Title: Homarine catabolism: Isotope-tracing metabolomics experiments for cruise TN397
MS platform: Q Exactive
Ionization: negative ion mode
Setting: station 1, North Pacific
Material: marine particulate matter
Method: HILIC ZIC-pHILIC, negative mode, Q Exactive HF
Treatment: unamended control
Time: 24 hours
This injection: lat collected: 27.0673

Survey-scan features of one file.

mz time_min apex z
61.0273 19.05 7.7e4 -
207.0885 19.05 4.2e4 -
256.9468 19.06 4.9e4 -
91.0210 19.10 2.4e5 -
214.9336 19.10 4.1e4 -
93.0195 19.10 4.0e4 -
92.9589 19.11 4.3e4 -
61.0267 19.14 8.7e4 -
114.0551 19.14 4.2e4 -
88.0393 19.14 4.1e4 -
93.0193 19.14 4.1e4 -
241.0844 19.14 3.9e4 -
82.9599 19.16 4.9e4 -
207.9532 19.16 4.8e4 -
107.0369 19.18 6.5e4 -
93.0003 19.22 5.1e4 -
171.1385 19.24 6.5e4 -
164.9389 19.24 4.4e4 -
194.9057 19.24 4.2e4 -
125.0712 19.25 5.8e4 -
61.0047 19.27 5.3e4 -
108.0556 19.29 1.6e5 -
61.9982 19.29 1.2e5 -
108.0445 19.29 6.9e4 -
156.0407 19.29 5.0e4 -
92.0131 19.29 4.9e4 -
213.0890 19.29 4.7e4 -
109.0033 19.29 4.1e4 -
98.0349 19.30 1.2e5 -
132.0387 19.30 4.9e4 -
176.0825 19.30 4.8e4 -
85.0032 19.30 4.6e4 -
97.0397 19.32 3.5e5 -
172.0511 19.32 5.7e4 -
199.0621 19.32 4.3e4 -
237.1248 19.32 4.0e4 -
241.0844 19.32 3.9e4 -
69.0163 19.32 3.9e4 -
112.0506 19.33 4.4e4 -
127.0141 19.35 5.1e4 -
227.0682 19.36 5.3e4 -
229.0844 19.36 4.9e4 -
167.0569 19.36 4.4e4 -
118.0037 19.40 4.4e4 -
199.0735 19.43 5.3e4 -
61.0079 19.44 6.3e4 -
117.9277 19.44 4.8e4 -
141.0661 19.46 5.1e4 -
84.0080 19.47 1.6e5 -
164.0653 19.47 4.8e4 -
61.0359 19.51 1.1e5 -
61.0270 19.51 8.0e4 -
213.0738 19.55 6.1e4 -
207.0885 19.55 4.7e4 -
144.0196 19.55 4.7e4 -
124.0588 19.55 4.1e4 -
190.9184 19.57 4.3e4 -
153.0662 19.57 4.2e4 -
188.9541 19.58 5.8e4 -
158.9248 19.58 4.6e4 -
318.8586 19.58 4.4e4 -
139.0617 19.58 4.2e4 -
131.0435 19.60 4.4e4 -
83.9931 19.61 4.0e4 -
61.0025 19.63 1.2e5 -
61.0366 19.63 6.7e4 -
68.0243 19.63 6.3e4 -
169.0514 19.63 6.2e4 -
192.0776 19.63 4.1e4 -
216.0890 19.65 1.2e5 -
176.0826 19.65 7.0e4 -
61.0101 19.65 4.4e4 -
190.0618 19.65 4.4e4 -
119.0480 19.65 4.3e4 -
176.0573 19.66 6.5e4 -
213.0892 19.66 5.5e4 -
61.0086 19.66 4.5e4 -
215.0096 19.68 4.3e4 -
164.9389 19.71 4.9e4 -
144.0195 19.71 4.8e4 -
156.0560 19.72 8.9e4 -
66.0166 19.72 4.7e4 -
219.0887 19.72 4.6e4 -
237.1243 19.72 3.9e4 -
164.0653 19.77 4.5e4 -
80.0107 19.79 4.5e4 -
255.1004 19.79 3.9e4 -
61.0175 19.83 3.8e5 -
94.0036 19.83 1.6e5 -
210.0593 19.83 1.4e5 -
85.0032 19.83 9.3e4 -
181.0727 19.83 5.1e4 -
92.0131 19.83 4.6e4 -
199.0736 19.83 4.3e4 -
164.0571 19.83 4.2e4 -
217.0728 19.83 4.2e4 -
168.0409 19.83 4.0e4 -
84.0080 19.85 1.8e5 -
68.0243 19.85 8.0e4 -
93.0335 19.86 2.2e5 -
61.0269 19.86 8.0e4 -
94.9632 19.86 6.2e4 -
213.0887 19.86 5.2e4 -
220.0839 19.86 5.1e4 -
123.0384 19.88 6.4e4 -
218.0682 19.88 5.5e4 -
149.0713 19.88 4.1e4 -
78.9178 19.91 1.7e5 -
136.9392 19.91 1.0e5 -
111.0190 19.94 3.2e5 -
114.0187 19.94 1.9e5 -
203.0573 19.94 7.5e4 -
112.0506 19.94 5.6e4 -
102.0186 19.94 5.5e4 -
230.1048 19.94 5.4e4 -
119.0435 19.94 5.2e4 -
173.1038 19.94 5.1e4 -
100.9982 19.94 4.6e4 -
201.0892 19.94 4.6e4 -
82.0481 19.94 4.3e4 -
226.0735 19.94 4.1e4 -
148.1126 19.94 4.1e4 -
153.0662 19.94 4.0e4 -
93.0196 19.96 8.8e4 -
91.0308 19.96 5.5e4 -
122.0239 19.96 4.6e4 -
137.0711 19.96 4.5e4 -
119.0354 19.97 7.3e4 -
128.0093 19.97 4.5e4 -
190.0619 19.99 5.1e4 -
237.0894 19.99 5.0e4 -
109.0034 19.99 4.8e4 -
108.0323 19.99 4.8e4 -
91.0210 20.00 2.1e5 -
76.9689 20.00 1.0e5 -
141.0007 20.00 9.0e4 -
84.0444 20.00 6.5e4 -
117.0198 20.02 1.7e5 -
207.0885 20.02 5.3e4 -
131.0435 20.02 5.2e4 -
151.0699 20.02 5.0e4 -
227.0578 20.02 4.3e4 -
84.0080 20.03 1.7e5 -
115.0058 20.03 5.0e4 -
83.9930 20.03 4.6e4 -
132.9834 20.05 4.2e5 -
127.0504 20.05 1.6e5 -
93.0277 20.05 6.9e4 -
80.0243 20.05 6.6e4 -
188.0937 20.05 6.0e4 -
146.0464 20.05 5.3e4 -
124.0588 20.05 4.7e4 -
113.0234 20.05 4.6e4 -
121.0398 20.07 3.7e5 -
171.0671 20.07 3.7e5 1
119.0241 20.07 2.5e5 -
146.0352 20.07 1.9e5 -
96.0557 20.07 1.8e5 -
198.0783 20.07 1.6e5 -
142.0403 20.07 1.0e5 -
176.0461 20.07 9.7e4 -
121.0591 20.07 8.7e4 -
210.0784 20.07 8.2e4 -
155.0357 20.07 7.1e4 -
148.0622 20.07 6.3e4 -
82.9599 20.07 5.9e4 -
205.1596 20.07 5.6e4 -
229.0845 20.07 5.3e4 -
103.0291 20.07 4.4e4 -
101.0598 20.08 2.1e5 -
104.0244 20.08 1.5e5 -
123.0190 20.08 1.4e5 -
61.9982 20.10 1.1e5 -
170.0467 20.10 4.8e4 -
180.9578 20.10 4.2e4 -
149.0825 20.10 4.1e4 -
141.0661 20.11 5.8e4 -
132.0388 20.11 5.7e4 -
137.9397 20.13 1.5e5 -
117.0198 20.13 1.4e5 -
156.0407 20.13 5.7e4 -
125.0712 20.13 5.5e4 -
165.0776 20.14 1.2e5 -
61.0036 20.14 8.4e4 -
214.0802 20.14 7.9e4 -
66.0166 20.14 7.0e4 -
211.0736 20.14 6.1e4 -
184.0624 20.16 1.2e5 -
241.0846 20.16 5.7e4 -
227.0680 20.16 4.8e4 -
168.0409 20.17 5.6e4 -
182.0566 20.17 5.6e4 -
134.0715 20.19 1.7e5 -
196.0625 20.19 7.4e4 -
135.0385 20.19 5.8e4 -
61.0271 20.21 1.0e5 -
109.9410 20.21 8.9e4 -
213.0737 20.21 8.0e4 -
214.9336 20.21 5.1e4 -
110.0369 20.21 5.1e4 -
215.0097 20.21 4.0e4 -
88.9870 20.22 5.3e4 -
219.0886 20.22 5.1e4 -
115.0055 20.25 5.3e4 -
119.0480 20.25 4.2e4 -
118.0037 20.27 6.9e4 -
230.0683 20.27 3.9e4 -
88.0393 20.28 4.8e4 -
147.0556 20.30 5.8e4 -
136.0144 20.31 6.2e4 -
144.0195 20.31 5.0e4 -
157.0115 20.33 6.7e4 -
84.0444 20.33 6.1e4 -
126.0187 20.33 5.9e4 -
243.1002 20.33 4.9e4 -
111.0383 20.33 4.3e4 -
108.0557 20.35 1.6e5 -
217.0729 20.35 5.4e4 -
96.0318 20.35 5.4e4 -
256.9470 20.35 4.8e4 -
178.0729 20.35 4.1e4 -
107.0434 20.36 4.4e5 -
61.0035 20.36 1.1e5 -
188.0574 20.36 1.0e5 -
112.0030 20.36 7.1e4 -
199.0735 20.36 5.7e4 -
127.0141 20.36 5.5e4 -
139.0617 20.36 5.5e4 -
226.0735 20.36 4.4e4 -
166.0616 20.38 2.0e5 -
133.0399 20.38 1.9e5 -
143.1070 20.38 1.6e5 -
185.0464 20.38 5.2e4 -
61.0367 20.39 9.7e4 -
97.0033 20.39 7.7e4 -
164.0653 20.39 5.9e4 -
155.0455 20.39 5.4e4 -
164.0573 20.39 4.9e4 -
228.0699 20.39 4.0e4 -
102.0186 20.41 5.4e4 -
238.8919 20.41 3.9e4 -
113.0234 20.42 5.2e4 -
83.9931 20.42 4.7e4 -
192.0775 20.42 4.2e4 -
61.0088 20.45 8.8e4 -
172.0704 20.45 5.9e4 -
168.0772 20.45 5.6e4 -
112.0507 20.45 5.6e4 -
112.0588 20.45 4.5e4 -
160.0702 20.45 4.3e4 -
115.0292 20.47 1.0e5 -
153.0662 20.47 4.5e4 -
213.0890 20.49 4.5e4 -
226.0735 20.49 4.2e4 -
137.0712 20.49 4.1e4 -
146.0463 20.50 4.4e4 -
110.0369 20.50 4.1e4 -
61.0431 20.52 5.5e4 -
66.0166 20.52 4.7e4 -
99.0441 20.52 4.6e4 -
139.9372 20.52 3.9e4 -
135.9443 20.53 4.1e5 -
61.1149 20.53 2.5e5 -
61.0017 20.53 1.5e5 -
109.0033 20.53 4.0e4 -
214.0806 20.55 6.5e4 -
117.0195 20.56 8.4e4 -
272.9247 20.61 6.3e4 -
114.0551 20.61 4.7e4 -
61.0367 20.63 5.7e4 -
102.0186 20.63 4.2e4 -
101.0234 20.64 1.5e5 -
207.9532 20.64 5.8e4 -
226.0734 20.64 5.4e4 -
61.0358 20.67 8.9e4 -
199.0735 20.67 4.5e4 -
84.0444 20.72 5.3e4 -
113.0234 20.72 4.8e4 -
82.9599 20.73 6.1e4 -
82.0481 20.73 4.5e4 -
108.0324 20.75 4.2e4 -
132.9834 20.77 4.3e5 -
188.0826 20.77 4.1e4 -
61.0175 20.78 4.1e5 -
232.0842 20.78 5.5e4 -
112.0030 20.78 5.2e4 -
171.1385 20.78 4.7e4 -
211.0737 20.78 4.3e4 -
207.0884 20.83 5.3e4 -
131.0607 20.83 5.0e4 -
255.1002 20.83 4.4e4 -
110.0370 20.83 4.4e4 -
188.0937 20.83 4.1e4 -
61.0021 20.84 1.5e5 -
165.0409 20.84 6.5e4 -
117.0198 20.86 1.2e5 -
124.0144 20.86 4.0e4 -
92.0131 20.88 5.9e4 -
203.0573 20.88 5.8e4 -
185.0464 20.88 5.3e4 -
131.0434 20.88 5.0e4 -
218.0681 20.88 4.5e4 -
83.0321 20.88 4.0e4 -
146.0716 20.89 2.0e5 -
193.0728 20.89 1.2e5 -
213.0892 20.89 6.7e4 -
153.0298 20.89 5.8e4 -
226.0735 20.89 5.4e4 -
155.0455 20.89 5.1e4 -
241.0846 20.89 4.0e4 -
272.9247 20.92 4.8e4 -
213.0739 20.95 6.2e4 -
124.0394 20.95 4.3e4 -
137.0712 20.95 4.1e4 -
99.0077 20.97 5.0e4 -
61.0270 20.98 8.1e4 -
176.0573 20.98 7.7e4 -
169.0514 20.98 7.5e4 -
190.0618 20.98 6.4e4 -
207.9531 20.98 5.0e4 -
92.0260 21.00 5.4e4 -
61.0366 21.02 6.8e4 -
213.0890 21.02 5.0e4 -
136.0144 21.02 4.8e4 -
156.0407 21.02 4.2e4 -
98.0349 21.03 1.7e5 -
151.0618 21.03 1.1e5 -
99.0553 21.03 8.6e4 -
112.0506 21.03 6.0e4 -
61.0031 21.03 5.9e4 -
69.0163 21.03 5.8e4 -
243.1001 21.03 5.2e4 -
100.9982 21.03 4.9e4 -
190.9184 21.03 3.9e4 -
172.0704 21.05 5.4e4 -
229.0845 21.05 4.9e4 -
192.0774 21.05 4.7e4 -
220.0839 21.05 4.4e4 -
108.0323 21.06 4.2e4 -
227.0670 21.06 4.0e4 -
92.9588 21.09 7.8e4 -
199.0735 21.09 4.5e4 -
83.0320 21.11 4.3e4 -
214.0810 21.13 6.6e4 -
61.0097 21.19 1.2e5 -
96.0193 21.23 6.8e4 -
124.0144 21.23 4.3e4 -
159.0670 21.27 4.6e5 -
144.0560 21.27 2.6e5 -
76.0029 21.27 2.4e5 -
96.0081 21.27 2.0e5 -
178.0617 21.27 1.5e5 -
108.0387 21.27 1.5e5 -
117.0198 21.27 1.5e5 -
161.0827 21.27 1.4e5 -
119.0605 21.27 1.4e5 -
205.0730 21.27 1.1e5 -
126.0300 21.27 1.0e5 -
164.0823 21.27 1.0e5 -
149.0542 21.27 9.3e4 -
137.0541 21.27 9.1e4 -
96.0445 21.27 8.9e4 -
146.0545 21.27 8.9e4 -
200.0939 21.27 8.4e4 -
199.0622 21.27 7.7e4 -
218.0683 21.27 6.9e4 -
155.0356 21.27 6.2e4 -
207.0885 21.27 6.1e4 -
156.0408 21.27 5.5e4 -
241.0846 21.27 5.2e4 -
119.0479 21.27 4.9e4 -
226.0735 21.27 4.9e4 -
109.0034 21.27 4.5e4 -
171.1385 21.27 4.4e4 -
112.0030 21.27 4.3e4 -
157.0513 21.28 4.7e5 -
147.0669 21.28 3.4e5 -
96.0557 21.28 2.2e5 -
139.0505 21.28 2.0e5 -
173.0828 21.28 1.9e5 -
138.0301 21.28 1.7e5 -
172.0623 21.28 1.7e5 -
191.0571 21.28 1.2e5 -
215.0741 21.28 9.7e4 -
94.0400 21.28 9.4e4 -
203.0935 21.28 8.7e4 -
143.0355 21.28 8.2e4 -
61.0270 21.28 7.7e4 -
126.0187 21.28 7.6e4 -
191.0935 21.28 7.3e4 -
158.0717 21.28 7.1e4 -
148.0622 21.28 6.8e4 -
230.1048 21.28 5.9e4 -
153.0662 21.28 5.5e4 -
167.0569 21.28 5.4e4 -
118.0037 21.28 5.3e4 -
132.0388 21.28 5.0e4 -
189.0415 21.28 4.7e4 -
100.9982 21.28 4.1e4 -
92.0325 21.30 1.2e5 -
